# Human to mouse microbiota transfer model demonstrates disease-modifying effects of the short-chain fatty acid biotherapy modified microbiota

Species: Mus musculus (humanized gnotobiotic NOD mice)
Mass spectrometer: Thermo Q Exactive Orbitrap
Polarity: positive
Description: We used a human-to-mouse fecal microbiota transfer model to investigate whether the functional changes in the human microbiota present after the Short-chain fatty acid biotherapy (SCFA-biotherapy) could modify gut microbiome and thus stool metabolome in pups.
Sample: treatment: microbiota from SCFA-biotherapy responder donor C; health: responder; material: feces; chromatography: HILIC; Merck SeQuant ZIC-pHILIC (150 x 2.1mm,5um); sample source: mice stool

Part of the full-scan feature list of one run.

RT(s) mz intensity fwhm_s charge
838 283.1646 1.8e6 38 -
838 191.1033 1.4e6 18 -
838 319.1627 1.1e6 23 -
839 226.0826 2.0e6 15 -
839 205.0689 2.0e6 19 -
840 258.1332 2.8e6 24 -
840 284.1603 1.2e6 31 -
840 373.1727 3.7e6 26 -
841 162.1129 1.7e6 17 -
841 177.0956 1.1e6 33 -
842 86.0601 1.6e6 16 -
843 250.1291 3.0e6 29 -
843 105.0741 2.0e6 14 -
843 130.0977 1.7e6 58 -
843 387.1884 1.7e6 23 -
843 292.1657 1.3e6 10 -
844 416.2145 2.9e6 16 -
844 246.1817 2.9e6 16 1
844 188.1035 1.2e6 38 -
845 238.0716 4.6e6 29 -
845 369.1884 2.1e6 29 -
845 218.1027 1.7e6 21 -
845 382.1972 1.3e6 21 -
845 361.1838 1.3e6 16 -
845 314.1237 1.2e6 16 -
846 368.1551 1.1e6 32 -
847 278.0640 2.7e6 28 -
847 208.6112 2.0e6 16 -
847 178.0715 1.9e6 28 -
847 341.1023 1.4e6 21 -
847 250.0927 1.3e6 61 -
847 393.1510 1.3e6 14 -
847 293.1349 1.2e6 16 -
847 390.2004 1.1e6 14 -
848 192.0661 5.6e6 26 1
848 234.0976 2.1e6 74 -
848 246.1089 2.0e6 27 -
848 474.1738 1.8e6 17 -
848 399.1882 1.2e6 19 -
848 227.0645 1.2e6 16 -
849 210.0977 1.8e6 26 -
850 219.1345 4.9e6 17 1
850 236.1134 4.7e6 25 1
850 209.0927 4.4e6 14 -
850 276.1925 2.7e6 17 -
850 233.0638 2.4e6 22 -
850 261.1447 2.0e6 25 -
851 294.1668 1.4e6 13 -
851 245.0758 1.3e6 23 -
851 223.0930 1.1e6 17 -
851 263.1242 2.9e6 31 -
851 246.0972 1.8e6 19 -
851 254.1503 1.4e6 18 -
852 401.1672 1.3e6 21 -
852 228.1083 1.1e6 21 -
852 353.1712 1.1e6 21 -
852 214.1191 1.1e6 21 -
853 313.1375 2.1e6 16 -
854 337.1604 1.1e6 16 -
855 232.0822 2.3e6 70 -
855 426.1989 1.6e6 19 -
855 189.0876 1.3e6 25 -
855 343.1500 1.2e6 23 -
856 241.1185 1.3e6 22 -
856 386.1930 1.2e6 22 -
856 416.1778 1.0e6 40 -
858 174.0878 3.8e6 20 -
858 394.2103 1.8e6 15 -
859 288.1071 4.0e6 43 -
859 228.0508 3.8e6 21 -
859 271.1290 3.7e6 28 -
859 233.1136 3.4e6 23 -
859 379.1829 2.8e6 18 -
859 492.1843 1.9e6 15 1
860 321.1293 2.8e6 24 -
860 273.1084 2.8e6 26 -
860 333.1644 1.1e6 18 -
861 302.1701 2.6e6 18 -
861 270.1537 1.4e6 16 -
861 88.0394 1.4e6 17 -
862 311.1602 3.8e6 16 -
862 278.1501 2.5e6 16 -
862 352.1873 2.0e6 16 -
862 132.0761 1.8e6 5 -
862 154.0978 1.7e6 23 -
862 403.1347 1.6e6 20 -
862 415.1711 1.2e6 22 -
862 264.0718 3.7e6 24 -
862 198.0438 1.9e6 21 -
862 466.2302 1.4e6 16 -
862 277.0897 1.2e6 25 -
862 287.1720 1.1e6 14 -
862 205.1187 1.1e6 15 -
863 285.1570 2.1e6 16 -
863 230.1231 1.4e6 27 -
863 341.1703 1.3e6 22 -
863 114.0552 1.3e6 13 -
863 370.1716 1.2e6 19 -
863 371.1811 1.0e6 43 -
864 329.1711 3.6e6 19 1
864 164.0922 3.4e6 20 -
864 384.2131 3.4e6 25 1
864 348.1444 3.1e6 21 1
864 332.1613 2.9e6 15 -
864 277.1492 1.6e6 17 -
864 255.0975 1.4e6 20 -
866 279.1556 3.0e6 15 -
866 472.1590 1.6e6 16 -
866 218.0664 1.3e6 19 -
866 240.1082 1.3e6 25 -
867 300.1308 1.8e6 26 -
868 365.1824 2.5e6 15 -
868 227.0750 1.5e6 15 -
868 324.1556 1.5e6 16 -
868 323.1457 1.5e6 6 -
868 325.1761 1.1e6 23 -
868 286.1485 1.1e6 16 -
869 178.0591 1.8e6 17 -
869 266.0963 1.6e6 15 -
869 144.0658 1.5e6 26 -
869 361.1719 1.3e6 9 -
870 157.0741 1.4e6 15 -
871 125.0762 4.2e6 15 -
871 249.1449 3.0e6 17 -
871 218.1334 1.3e6 12 -
872 208.0722 2.9e6 36 -
872 161.0923 2.3e6 15 -
872 247.1406 1.3e6 12 -
872 256.0817 3.7e6 49 -
872 228.0981 2.4e6 13 -
872 427.1825 2.0e6 25 -
872 355.1867 1.7e6 17 -
872 244.0932 1.7e6 16 -
873 90.0549 3.7e6 5 -
873 236.1861 2.9e6 25 1
873 421.1452 1.5e6 19 -
873 251.1120 1.1e6 24 -
874 156.0662 2.7e6 7 -
875 253.1194 3.7e6 13 -
875 165.0884 2.3e6 21 -
875 280.1031 1.4e6 19 -
875 275.1719 1.3e6 15 -
876 431.1661 1.7e6 19 -
876 148.0726 1.2e6 5 -
877 333.1785 1.9e6 18 1
877 398.1935 1.1e6 20 -
878 178.1079 2.1e6 15 -
878 312.1562 1.1e6 20 -
879 344.1985 1.2e6 33 -
879 385.1245 1.1e6 20 -
879 621.1216 1.1e6 13 -
880 343.1983 2.9e6 14 -
880 292.1392 2.4e6 15 -
880 241.1298 2.0e6 18 -
880 303.1192 1.7e6 20 -
880 396.1882 1.7e6 15 -
880 218.1138 1.6e6 32 -
880 425.2401 1.4e6 37 -
880 196.0821 1.4e6 29 -
880 364.1873 1.3e6 31 -
881 203.1032 5.0e6 16 -
881 216.0983 1.8e6 32 -
881 148.0722 1.6e6 8 -
881 359.1930 1.4e6 17 -
881 272.1123 1.4e6 30 -
881 453.2076 1.2e6 35 -
882 148.0401 2.6e6 5 -
882 202.0715 2.6e6 41 -
882 220.1184 2.2e6 25 -
882 211.1080 1.5e6 22 -
882 345.1784 1.2e6 20 -
882 148.0510 1.5e6 11 -
883 194.1029 1.6e6 17 -
885 278.1237 5.4e6 15 -
885 257.1134 2.0e6 12 -
885 236.0768 1.4e6 31 -
886 146.1005 1.0e6 14 -
887 270.1191 1.5e6 17 -
887 400.2104 1.5e6 22 -
887 368.1567 1.2e6 17 -
887 258.1452 1.1e6 16 -
888 94.0622 3.7e6 15 -
888 176.0752 2.8e6 16 -
888 314.1349 2.0e6 18 -
888 529.2625 1.7e6 18 -
889 148.0373 2.7e6 5 -
889 219.1344 2.2e6 26 -
889 442.1464 1.2e6 18 -
890 148.0511 4.7e6 14 -
890 315.1541 2.4e6 20 -
890 149.0580 2.2e6 20 -
890 192.0248 1.3e6 31 -
890 215.1144 1.1e6 17 -
891 267.0981 5.6e6 20 -
891 170.0427 4.4e6 17 -
891 247.0929 4.1e6 15 -
891 274.1399 4.1e6 27 -
891 228.1084 1.3e6 17 -
891 374.1925 1.1e6 13 -
892 287.1363 3.1e6 17 -
892 324.1555 2.5e6 9 -
892 367.2227 2.2e6 13 -
892 292.0854 1.4e6 18 -
892 259.1404 4.3e6 17 1
892 337.1607 1.8e6 15 -
892 282.1567 1.6e6 13 -
892 362.1684 1.3e6 14 -
892 158.0450 1.2e6 26 -
892 120.0446 1.1e6 17 -
892 389.1678 1.1e6 12 -
893 154.0746 3.9e6 16 -
893 226.0826 3.0e6 17 -
893 455.1175 1.5e6 11 -
893 332.1288 1.5e6 15 -
893 131.0341 1.2e6 16 -
894 148.0731 5.0e6 12 -
894 148.0446 3.3e6 14 -
894 586.2825 2.0e6 12 1
894 132.1022 1.1e6 16 -
895 206.1028 4.9e6 16 -
895 301.1388 4.6e6 17 -
895 290.1356 3.7e6 43 -
895 316.1871 2.9e6 19 -
895 298.1764 2.7e6 35 -
895 410.1658 2.2e6 29 -
895 330.0464 1.8e6 13 -
895 304.1870 1.2e6 7 -
895 187.0719 1.1e6 15 -
896 280.1397 2.8e6 31 -
896 373.1734 1.9e6 22 -
896 391.1828 1.1e6 21 -
897 230.0961 3.9e6 15 -
897 228.1430 1.9e6 15 -
897 176.1035 1.8e6 15 -
897 227.0344 1.4e6 15 -
897 171.0768 1.2e6 17 -
897 314.1727 1.0e6 16 -
898 160.1084 4.0e6 13 -
898 176.0558 3.0e6 22 -
898 351.1764 1.4e6 24 -
898 432.2462 1.3e6 27 -
899 201.0875 1.2e6 14 -
900 173.0926 1.7e6 15 -
900 147.0645 1.4e6 11 -
901 282.1081 3.0e6 23 -
901 283.1286 2.2e6 16 -
901 393.1870 1.3e6 17 -
901 242.0664 1.3e6 22 -
901 264.0483 1.2e6 15 -
901 288.1559 1.0e6 24 -
902 434.2144 2.1e6 18 -
903 136.0640 3.9e6 14 -
903 268.1030 1.5e6 39 -
903 375.1885 1.3e6 19 -
903 256.1180 1.3e6 23 -
903 452.2010 1.1e6 21 -
903 206.0453 3.4e6 16 -
903 240.1347 2.3e6 20 -
903 310.1137 2.2e6 19 -
903 293.1346 1.7e6 34 -
903 466.2301 1.5e6 16 -
903 147.0865 1.1e6 8 -
904 332.1818 2.3e6 15 -
904 236.1245 2.2e6 16 -
904 349.1728 1.1e6 13 -
905 169.0588 2.8e6 15 -
905 369.2138 1.2e6 11 -
906 288.1196 1.8e6 22 -
907 264.1084 3.6e6 14 -
907 228.0509 1.8e6 17 -
907 319.1634 1.7e6 16 -
907 142.0502 1.5e6 22 -
908 120.0657 4.7e6 22 -
908 285.1437 2.0e6 16 -
908 398.2046 2.0e6 21 -
908 249.1083 1.5e6 27 -
909 243.1092 3.7e6 13 -
909 334.1605 2.7e6 38 -
909 272.1341 2.6e6 12 -
909 342.1257 2.4e6 15 1
909 406.1321 1.3e6 15 -
910 432.2103 1.4e6 23 -
911 416.2152 2.5e6 56 -
911 241.0822 1.9e6 21 -
911 333.1650 1.8e6 11 -
912 343.1721 1.3e6 31 -
913 354.2028 4.1e6 16 1
913 245.1137 3.7e6 26 -
913 359.1576 2.0e6 15 -
913 296.1609 1.9e6 29 -
913 311.1608 1.6e6 23 -
913 192.0871 1.2e6 28 -
913 362.1925 1.2e6 18 -
913 272.1723 1.1e6 18 -
913 418.2029 2.7e6 41 -
913 371.2292 1.8e6 16 -
913 238.0926 1.1e6 22 -
914 173.0215 2.4e6 15 -
914 116.0345 1.7e6 16 -
914 358.1015 1.2e6 13 -
914 267.1129 1.0e6 96 -
915 376.1840 2.3e6 17 -
915 384.1509 2.1e6 36 -
915 139.0556 1.6e6 13 -
915 386.2039 1.6e6 22 -
916 174.0878 4.6e6 27 -
916 118.0710 2.0e6 12 -
916 313.1392 1.4e6 16 -
916 88.0394 1.4e6 17 -
917 117.0661 1.1e6 12 -
919 291.1550 2.4e6 31 -
919 344.2549 1.1e6 13 -
920 285.1571 1.2e6 15 -
920 466.1609 1.1e6 20 -
921 119.0837 2.0e6 13 -
921 132.0771 1.8e6 14 -
921 332.1286 1.7e6 16 -
921 501.2301 1.6e6 12 -
921 330.1398 1.5e6 51 -
922 232.0457 2.6e6 15 -
922 248.0592 2.1e6 23 -
922 308.1539 1.2e6 15 -
922 202.0828 1.1e6 16 -
923 118.0775 5.2e6 5 -
923 118.0950 4.7e6 12 -
923 118.1002 4.3e6 5 -
923 275.1362 2.7e6 19 1
923 118.0746 2.3e6 9 -
923 289.1516 1.8e6 15 -
923 331.1490 1.4e6 26 -
923 432.1723 1.2e6 31 -
924 266.0877 4.3e6 17 -
924 287.1363 2.5e6 16 -
924 315.1794 1.8e6 16 -
924 326.1711 1.6e6 16 -
924 330.1751 1.2e6 20 -
924 226.0385 1.2e6 16 -
924 219.0980 5.2e6 16 1
924 127.0256 2.1e6 15 -
924 143.0488 2.1e6 18 -
924 122.0814 1.5e6 17 -
924 118.0532 1.3e6 8 -
924 346.1701 1.1e6 15 -
925 130.1593 2.3e6 44 -
925 233.1251 1.2e6 11 -
926 118.1026 3.1e6 12 -
926 118.0795 2.3e6 9 -
926 447.2086 1.6e6 21 -
926 139.0685 1.5e6 15 -
927 203.1144 5.5e6 16 -
927 145.0498 2.0e6 31 -
927 127.0392 1.2e6 39 -
928 148.0042 4.3e6 18 -
928 128.0180 3.8e6 17 -
928 206.0664 2.7e6 17 -
928 310.1766 2.5e6 24 -
928 373.1606 1.6e6 14 -
928 273.1202 1.2e6 13 -
928 295.1657 1.2e6 18 -
929 415.1465 3.9e6 15 1
929 251.0370 3.0e6 11 -
929 163.9782 1.8e6 14 -
929 227.1142 1.3e6 15 -
930 212.1217 2.8e6 15 -
930 383.1164 2.0e6 12 -
930 422.1065 1.4e6 14 -
930 333.1779 1.3e6 18 -
930 270.1453 1.2e6 20 -
931 163.0605 5.6e6 30 -
931 318.1300 2.7e6 46 -
931 199.1012 1.7e6 38 -
931 260.0541 1.5e6 13 -
931 274.0917 1.4e6 22 -
931 175.1082 1.3e6 15 -
932 403.1350 4.3e6 24 1
932 345.1644 3.7e6 15 -
932 302.0993 3.1e6 15 -
932 263.1243 1.7e6 12 -
932 162.0876 1.4e6 15 -
932 254.0695 1.2e6 25 -
932 238.0455 1.2e6 13 -
932 343.1123 1.1e6 13 -
933 129.0549 1.9e6 17 -
933 406.2186 1.7e6 16 -
933 277.1400 1.7e6 18 -
933 257.1249 1.2e6 16 -
934 128.0708 3.8e6 26 -
934 254.1505 1.3e6 41 -
934 147.0848 3.3e6 23 -
934 205.1188 2.6e6 15 -
934 285.1444 2.1e6 15 -
934 224.0670 2.1e6 13 -
934 437.1883 2.0e6 23 -
934 318.1665 1.7e6 13 -
934 283.1408 1.5e6 12 -
934 327.1548 1.2e6 25 -
935 276.1649 1.6e6 19 -
935 452.2151 1.4e6 16 -
935 342.1401 1.3e6 29 -
935 332.1578 1.1e6 17 -
